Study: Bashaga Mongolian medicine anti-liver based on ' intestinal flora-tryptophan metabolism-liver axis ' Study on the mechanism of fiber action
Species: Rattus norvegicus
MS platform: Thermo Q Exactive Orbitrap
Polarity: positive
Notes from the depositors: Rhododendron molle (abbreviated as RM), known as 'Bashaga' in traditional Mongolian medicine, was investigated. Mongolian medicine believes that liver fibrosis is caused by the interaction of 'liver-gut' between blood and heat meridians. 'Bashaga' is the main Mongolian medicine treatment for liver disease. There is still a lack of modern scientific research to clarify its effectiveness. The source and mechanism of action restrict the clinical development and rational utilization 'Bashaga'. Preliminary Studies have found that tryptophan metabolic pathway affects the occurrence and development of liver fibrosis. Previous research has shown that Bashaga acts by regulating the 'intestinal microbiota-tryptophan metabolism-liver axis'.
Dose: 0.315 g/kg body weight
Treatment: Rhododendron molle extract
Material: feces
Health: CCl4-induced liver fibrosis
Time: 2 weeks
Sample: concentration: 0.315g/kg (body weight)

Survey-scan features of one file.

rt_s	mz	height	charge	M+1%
419	400.3418	1.2e6	-	-
419	515.2623	9.5e5	-	-
419	492.3682	6.1e5	-	-
419	387.3256	5.9e5	1	26
419	369.3150	2.9e5	-	-
421	325.2371	1.2e6	-	-
421	309.2422	6.2e5	-	-
421	191.1794	6.1e5	-	-
421	307.2266	4.4e5	-	-
421	367.2455	4.0e5	-	-
421	183.0100	3.3e5	-	-
421	220.1777	2.7e5	-	-
421	363.3365	1.8e5	-	-
423	277.1798	1.1e6	-	-
423	193.1588	8.4e5	-	-
423	233.1899	8.3e5	-	-
423	251.1277	7.6e5	-	-
423	391.3357	7.5e5	-	-
423	205.1587	4.6e5	-	-
423	113.0170	3.9e5	-	-
423	301.2523	3.4e5	-	-
423	421.3087	3.3e5	-	-
423	247.2055	2.7e5	-	-
423	349.1984	2.5e5	-	-
423	283.2418	2.3e5	-	-
423	383.2945	2.2e5	-	-
423	179.1430	1.9e5	-	-
425	330.3364	2.2e6	1	21
425	455.3152	2.1e6	1	33
425	413.3050	9.0e5	-	-
425	337.2366	7.2e5	-	-
425	551.3586	7.1e5	-	-
425	427.2075	7.0e5	-	-
425	339.2510	5.0e5	-	-
425	429.2610	4.9e5	-	-
425	309.2057	4.8e5	-	-
425	515.2959	3.5e5	-	-
425	353.2684	3.5e5	-	-
425	407.2789	2.3e5	-	-
425	207.0174	2.1e5	-	-
427	431.3153	1.7e6	1	27
427	415.1878	1.6e6	-	-
427	449.2662	4.5e5	-	-
427	158.9861	4.4e5	-	-
427	466.3525	4.2e5	-	-
427	427.2843	3.1e5	-	-
427	124.0871	2.4e5	-	-
427	507.2692	2.4e5	-	-
430	586.3792	2.1e6	1	38
430	293.2108	1.5e6	-	-
430	411.3612	1.2e6	1	26
430	469.3306	9.8e5	-	-
430	393.2613	3.4e5	-	-
430	458.3706	2.9e5	-	-
432	489.3353	2.0e6	-	-
432	395.3307	1.8e6	1	31
432	109.1012	9.3e5	-	-
432	487.3414	8.4e5	-	-
432	248.1482	8.1e5	-	-
432	170.0963	7.8e5	-	-
432	467.2767	7.4e5	-	-
432	502.2927	7.3e5	-	-
432	239.1428	7.2e5	-	-
432	174.0549	6.3e5	-	-
432	191.1429	5.4e5	-	-
432	477.3191	5.4e5	-	-
432	663.4435	5.1e5	-	-
432	265.1798	4.1e5	-	-
432	201.2345	1.9e5	-	-
434	398.3051	2.5e6	-	-
434	145.1011	2.4e6	-	-
434	393.2991	2.4e6	-	-
434	219.1742	2.3e6	-	-
434	257.2260	2.3e6	-	-
434	177.1273	2.2e6	-	-
434	287.2001	2.1e6	-	-
434	358.3309	2.1e6	-	-
434	173.1325	2.0e6	-	-
434	217.1949	2.0e6	-	-
434	193.1223	1.9e6	-	-
434	225.1636	1.9e6	-	-
434	286.2559	1.9e6	1	17
434	838.5017	1.8e6	-	-
434	176.1514	1.8e6	-	-
434	229.1586	1.8e6	-	-
434	105.0703	1.8e6	-	-
434	564.3309	1.7e6	-	-
434	131.0856	1.7e6	-	-
434	665.4588	1.5e6	1	45
434	620.2980	1.5e6	1	35
434	568.3393	1.3e6	-	-
434	315.2318	1.3e6	-	-
434	599.3679	1.2e6	-	-
434	189.1273	1.2e6	-	-
434	163.1117	1.2e6	-	-
434	243.1742	1.2e6	-	-
434	514.3172	1.2e6	-	-
434	199.1480	1.1e6	-	-
434	128.0495	1.1e6	-	-
434	471.3087	1.1e6	-	-
434	433.3308	1.0e6	-	-
434	834.5081	1.0e6	-	-
434	750.5743	9.9e5	-	-
434	546.3215	9.8e5	-	-
434	233.1535	9.7e5	-	-
434	169.1223	9.2e5	-	-
434	153.0909	8.7e5	-	-
434	203.1428	8.4e5	-	-
434	273.1846	6.4e5	-	-
434	132.0807	4.5e5	-	-
434	155.1065	4.3e5	-	-
436	167.1065	2.2e6	-	-
436	823.5423	2.2e6	1	67
436	399.3576	2.0e6	-	-
436	211.1480	1.9e6	-	-
436	297.2571	1.9e6	-	-
436	237.1846	1.5e6	-	-
436	241.1949	1.5e6	-	-
436	829.5553	1.4e6	-	-
436	488.2457	1.4e6	-	-
436	223.1690	1.2e6	-	-
436	289.2159	1.1e6	-	-
436	185.1324	1.1e6	-	-
436	529.2495	1.0e6	-	-
436	175.1117	8.5e5	-	-
436	485.2878	7.2e5	-	-
436	284.3309	6.8e5	-	-
436	157.1011	5.9e5	-	-
436	171.1166	4.7e5	-	-
436	688.4472	3.8e5	-	-
436	437.3262	3.2e5	-	-
436	245.1898	2.6e5	-	-
436	169.1011	2.4e5	-	-
436	257.1896	2.2e5	-	-
438	566.3209	2.4e6	-	-
438	481.3289	1.4e6	-	-
438	600.3575	1.4e6	-	-
438	371.2400	1.3e6	-	-
438	257.1534	1.2e6	-	-
438	429.2403	1.1e6	-	-
438	331.2478	7.9e5	-	-
438	547.3608	7.4e5	-	-
438	516.2333	7.1e5	-	-
438	529.2723	7.1e5	-	-
438	485.3241	6.9e5	-	-
438	517.3502	6.3e5	-	-
438	499.3401	6.0e5	-	-
438	449.2875	5.8e5	-	-
438	151.1117	5.5e5	-	-
438	213.1636	5.0e5	-	-
438	577.2321	2.9e5	-	-
438	137.0961	2.4e5	-	-
440	892.5504	2.0e6	1	50
440	299.2579	9.6e5	-	-
440	865.5315	8.1e5	1	78
440	405.3144	5.9e5	-	-
440	488.2295	5.9e5	-	-
440	513.3551	5.6e5	-	-
440	335.2193	3.3e5	-	-
440	414.3573	3.0e5	-	-
440	245.6455	2.3e5	-	-
442	605.3573	2.1e6	1	24
442	113.9640	1.3e6	-	-
442	324.2719	7.5e5	-	-
442	110.5221	5.6e5	-	-
442	233.1899	4.6e5	-	-
442	196.0169	3.9e5	-	-
442	112.5197	3.4e5	-	-
442	377.2625	3.0e5	-	-
442	507.3679	1.9e5	-	-
442	277.1798	1.8e5	-	-
444	293.2109	2.5e6	1	16
444	503.3705	8.3e5	1	37
444	445.3676	6.6e5	-	-
444	374.3261	6.5e5	-	-
444	470.3644	5.4e5	-	-
444	200.2274	5.0e5	-	-
444	139.0179	3.8e5	-	-
444	453.3362	3.6e5	-	-
444	670.3635	3.2e5	-	-
444	487.2866	3.1e5	-	-
444	123.0405	3.0e5	-	-
444	171.9929	2.2e5	-	-
446	441.3723	1.6e6	1	32
446	423.3622	9.0e5	-	-
446	425.3047	6.3e5	1	43
446	498.3269	5.2e5	-	-
446	391.2454	3.4e5	-	-
446	359.1849	2.7e5	-	-
446	452.3730	2.6e5	-	-
449	417.2959	2.4e6	1	22
449	281.2474	1.9e6	1	23
449	358.3678	7.3e5	-	-
449	295.2631	6.8e5	-	-
449	399.2854	6.3e5	-	-
449	207.1745	2.2e5	-	-
449	395.2945	1.8e5	-	-
451	411.3257	2.3e6	1	35
451	506.3840	1.6e6	1	36
451	263.2369	1.4e6	-	-
